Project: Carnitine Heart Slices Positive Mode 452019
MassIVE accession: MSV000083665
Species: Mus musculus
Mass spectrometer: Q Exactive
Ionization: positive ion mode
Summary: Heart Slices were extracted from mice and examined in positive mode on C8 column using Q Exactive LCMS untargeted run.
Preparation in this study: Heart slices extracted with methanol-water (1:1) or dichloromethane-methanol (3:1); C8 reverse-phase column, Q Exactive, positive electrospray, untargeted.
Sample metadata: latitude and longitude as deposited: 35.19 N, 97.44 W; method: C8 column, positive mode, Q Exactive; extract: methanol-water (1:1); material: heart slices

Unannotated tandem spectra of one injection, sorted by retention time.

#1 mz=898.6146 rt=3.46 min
- 71.0735 | 404
- 86.0969 | 3393
- 104.1073 | 417
- 124.9999 | 2304
- 184.0732 | 9999
- 185.0769 | 478

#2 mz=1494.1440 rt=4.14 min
- 124.9998 | 2137
- 184.0731 | 9999
- 185.0766 | 440
- 734.5677 | 1210
- 735.5712 | 437
- 760.5822 | 1033
- 1494.1439 | 874

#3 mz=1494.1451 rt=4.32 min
- 124.9998 | 2154
- 184.0731 | 9999
- 185.0766 | 417
- 734.5677 | 1181
- 735.5710 | 417
- 760.5820 | 1012
- 1494.1438 | 889

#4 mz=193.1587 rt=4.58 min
- 56.0502 | 5284
- 67.0548 | 6085
- 79.0548 | 6986
- 81.0452 | 5763
- 81.0704 | 8424
- 83.0608 | 5879
- 91.0546 | 6675
- 93.0703 | 8076
- 95.0608 | 4939
- 95.0858 | 5453
- 105.0701 | 6238
- 107.0859 | 5769
- 109.0649 | 4973
- 109.0763 | 6390
- 110.0716 | 8677
- 111.0919 | 4470
- 112.0873 | 5895
- 119.0855 | 4660
- 122.0715 | 4478
- 124.0870 | 4525
- 133.1013 | 4689
- 135.0443 | 6037
- 135.1167 | 6717
- 136.0869 | 9999
- 149.0821 | 7323
- 150.1024 | 5732
- 151.0977 | 7634
- 193.1595 | 6164

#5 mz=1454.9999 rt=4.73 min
- 105.0702 | 583
- 117.0700 | 475
- 131.0857 | 484
- 184.0733 | 1811
- 649.5177 | 516
- 651.5338 | 9999
- 652.5373 | 3076

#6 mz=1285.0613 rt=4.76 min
- 252.2683 | 788
- 262.2525 | 780
- 264.2682 | 9999
- 265.2715 | 1504
- 282.2788 | 934
- 586.5916 | 890
- 604.6024 | 5390
- 605.6059 | 1867

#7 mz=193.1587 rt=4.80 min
- 56.0503 | 4272
- 58.0659 | 3767
- 67.0549 | 6684
- 79.0548 | 6840
- 81.0341 | 4758
- 81.0452 | 5952
- 81.0704 | 9999
- 83.0496 | 3801
- 83.0608 | 4033
- 91.0547 | 8744
- 93.0703 | 7187
- 95.0859 | 4409
- 105.0701 | 5986
- 107.0858 | 5156
- 109.0652 | 5507
- 109.0762 | 4921
- 110.0716 | 7861
- 124.0872 | 3916
- 133.1012 | 3818
- 134.0712 | 3852
- 135.0442 | 8490
- 135.1169 | 4433
- 136.0869 | 8969
- 149.0820 | 6415
- 150.1024 | 4150
- 151.0977 | 7831
- 191.1430 | 3752
- 193.1594 | 4292

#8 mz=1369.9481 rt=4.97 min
- 184.0733 | 851
- 251.0468 | 626
- 327.0775 | 6562
- 328.0815 | 979
- 383.1402 | 2610
- 384.1419 | 443
- 439.2029 | 5009
- 440.2057 | 974
- 495.2655 | 7563
- 496.2690 | 1693
- 551.3286 | 1410
- 607.3907 | 3059
- 608.3934 | 887
- 663.4528 | 9999
- 664.4567 | 3413
- 665.4579 | 563
- 708.5067 | 634

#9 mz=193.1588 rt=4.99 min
- 56.0503 | 4547
- 67.0549 | 7363
- 68.0501 | 5092
- 79.0548 | 7978
- 81.0341 | 4687
- 81.0452 | 6918
- 81.0704 | 9959
- 83.0609 | 5357
- 91.0547 | 8113
- 93.0703 | 7323
- 95.0859 | 5902
- 105.0702 | 6117
- 107.0493 | 4577
- 107.0859 | 5262
- 109.0651 | 5347
- 109.0763 | 6453
- 110.0717 | 8683
- 111.0917 | 4952
- 112.0874 | 5897
- 124.0871 | 4919
- 133.1012 | 4404
- 134.0713 | 4697
- 135.0442 | 6723
- 136.0869 | 9999
- 149.0821 | 7023
- 150.1027 | 5127
- 151.0976 | 8959
- 193.1592 | 5727

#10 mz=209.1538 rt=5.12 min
- 55.0550 | 5117
- 56.0503 | 4963
- 67.0549 | 8476
- 69.0705 | 5493
- 70.0658 | 5283
- 79.0547 | 7040
- 81.0704 | 8573
- 83.0495 | 4458
- 83.0608 | 5400
- 91.0546 | 5893
- 93.0703 | 9999
- 95.0496 | 5771
- 95.0859 | 8432
- 97.0764 | 4589
- 105.0702 | 4375
- 107.0858 | 5292
- 109.1014 | 4021
- 110.0718 | 5073
- 111.0919 | 3874
- 119.0857 | 3857
- 122.0713 | 6518
- 123.0804 | 4765
- 124.0872 | 5200
- 133.1014 | 3864
- 136.0870 | 3957
- 163.0981 | 8256
- 166.1089 | 9369
- 209.1539 | 7519

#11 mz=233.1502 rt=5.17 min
- 56.0502 | 5190
- 57.0707 | 4087
- 67.0549 | 7289
- 79.0548 | 6318
- 81.0452 | 4470
- 81.0703 | 6659
- 91.0547 | 7031
- 93.0703 | 6435
- 95.0607 | 5175
- 95.0859 | 5488
- 97.0764 | 4890
- 105.0703 | 4392
- 107.0857 | 3740
- 110.0719 | 5185
- 112.0873 | 4101
- 117.0700 | 3896
- 119.0856 | 4301
- 121.1011 | 4282
- 122.0715 | 5024
- 124.0873 | 4865
- 136.0868 | 4274
- 149.0820 | 5087
- 150.1027 | 3891
- 151.0977 | 4165
- 190.1088 | 5068
- 231.1372 | 5014
- 231.1746 | 4702
- 233.1525 | 9999

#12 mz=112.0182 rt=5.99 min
- 72.9377 | 1800
- 77.9993 | 5414
- 78.9994 | 995
- 79.9971 | 489
- 87.0045 | 9999
- 88.0046 | 6327
- 89.0024 | 2680
- 96.0093 | 465
- 97.0098 | 884
- 110.0201 | 455

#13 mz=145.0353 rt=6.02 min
- 60.9873 | 487
- 62.9298 | 3737
- 64.9279 | 1210
- 84.9602 | 1077
- 103.9559 | 1808
- 104.0089 | 503
- 105.9542 | 726
- 118.0654 | 454
- 120.9650 | 588
- 121.9663 | 9999
- 122.0194 | 5136
- 123.9645 | 3410
- 145.0352 | 580

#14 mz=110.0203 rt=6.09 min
- 72.9378 | 446
- 77.9993 | 6215
- 86.0068 | 882
- 87.0045 | 9999
- 88.0046 | 1804
- 96.0096 | 442

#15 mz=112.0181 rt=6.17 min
- 72.9377 | 2412
- 77.9994 | 5209
- 78.9994 | 541
- 87.0045 | 9999
- 88.0047 | 4829
- 89.0024 | 1817
- 90.9483 | 516
- 97.0096 | 809

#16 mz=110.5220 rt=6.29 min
- 72.9377 | 402
- 77.9993 | 5825
- 86.0068 | 530
- 87.0045 | 9999
- 88.0047 | 2473
- 89.0024 | 941
- 96.0095 | 498
- 97.0100 | 405

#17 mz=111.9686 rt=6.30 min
- 72.9377 | 4782
- 77.9993 | 5390
- 78.9993 | 1017
- 79.9972 | 479
- 87.0045 | 9999
- 88.0047 | 4382
- 89.0024 | 1782
- 90.9480 | 835
- 96.0095 | 470
- 97.0098 | 740

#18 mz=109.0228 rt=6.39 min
- 77.9993 | 5312
- 86.0068 | 489
- 87.0045 | 9999
- 88.0047 | 454
- 96.0098 | 473

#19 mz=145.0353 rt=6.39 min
- 60.9871 | 676
- 62.9297 | 3679
- 64.9279 | 1174
- 84.9602 | 1374
- 103.9559 | 2004
- 104.0089 | 724
- 105.9541 | 597
- 121.9663 | 9999
- 122.0194 | 5942
- 123.9645 | 3166

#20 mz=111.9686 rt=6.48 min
- 70.9425 | 1301
- 72.9377 | 9345
- 77.9993 | 5356
- 87.0045 | 9999
- 88.0047 | 4362
- 89.0023 | 1188
- 90.9479 | 1731
- 97.0099 | 775

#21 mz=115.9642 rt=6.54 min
- 72.9377 | 9999
- 73.9382 | 541
- 74.9382 | 890
- 90.9481 | 1761
- 113.9639 | 1437
- 114.0664 | 1077
- 114.0915 | 1473

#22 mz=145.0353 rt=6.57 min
- 60.9872 | 916
- 62.9298 | 3371
- 64.9279 | 1197
- 78.9976 | 517
- 84.9602 | 3174
- 103.9559 | 1725
- 104.0090 | 1018
- 105.9539 | 657
- 113.9638 | 440
- 115.9629 | 476
- 116.9723 | 1014
- 118.0653 | 581
- 118.9675 | 600
- 120.0235 | 406
- 121.9663 | 9999
- 122.0194 | 7641
- 123.9644 | 3012
- 131.9616 | 431

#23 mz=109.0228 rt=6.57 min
- 77.9993 | 5898
- 86.0068 | 642
- 87.0045 | 9999
- 88.0046 | 626

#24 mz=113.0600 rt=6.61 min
- 70.9424 | 619
- 72.9377 | 9999
- 88.0046 | 555
- 89.0024 | 654
- 90.9482 | 1318

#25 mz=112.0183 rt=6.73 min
- 70.9424 | 1227
- 71.9409 | 429
- 72.9377 | 9999
- 77.9993 | 1842
- 87.0045 | 4919
- 88.0046 | 3127
- 89.0024 | 1504
- 90.9482 | 1618
- 97.0101 | 730

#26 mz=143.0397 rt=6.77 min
- 55.9351 | 474
- 56.9430 | 8144
- 72.9377 | 5331
- 74.9533 | 899
- 84.9602 | 677
- 88.9325 | 565
- 90.9481 | 1344
- 97.9692 | 1656
- 113.9639 | 9999
- 118.9428 | 771
- 121.9663 | 480
- 122.0194 | 754
- 130.9665 | 580
- 131.9743 | 693

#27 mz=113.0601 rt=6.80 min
- 70.9424 | 654
- 72.9377 | 9999
- 88.0047 | 642
- 89.0024 | 471
- 90.9482 | 1629

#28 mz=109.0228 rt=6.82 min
- 67.0550 | 405
- 77.9994 | 5263
- 86.0068 | 536
- 87.0045 | 9999
- 88.0047 | 1462
- 96.0096 | 460

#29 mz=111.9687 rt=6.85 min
- 70.9425 | 1188
- 71.9408 | 489
- 72.9377 | 9999
- 77.9993 | 1559
- 87.0045 | 2944
- 88.0047 | 2634
- 89.0023 | 1077
- 90.9481 | 1452
- 97.0099 | 582

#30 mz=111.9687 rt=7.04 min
- 69.0342 | 583
- 70.9423 | 1142
- 72.9377 | 9999
- 77.9992 | 1152
- 87.0044 | 2092
- 88.0047 | 2334
- 89.0024 | 992
- 90.9481 | 1493

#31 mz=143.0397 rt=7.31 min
- 55.9352 | 465
- 56.9430 | 7895
- 72.9377 | 4960
- 74.9534 | 889
- 84.9602 | 1439
- 88.9326 | 515
- 90.9482 | 1349
- 97.9692 | 1288
- 113.9639 | 9999
- 118.9427 | 695
- 120.0238 | 519
- 122.0194 | 1468
- 130.9664 | 517
- 131.9743 | 790

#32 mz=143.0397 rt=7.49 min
- 55.9351 | 507
- 56.9430 | 8266
- 72.9377 | 5161
- 74.9534 | 717
- 84.9602 | 1647
- 88.9325 | 538
- 89.9404 | 460
- 90.9482 | 1306
- 97.9692 | 1273
- 113.9639 | 9999
- 118.9427 | 698
- 120.0238 | 677
- 122.0194 | 1698
- 130.9666 | 465
- 131.9743 | 722
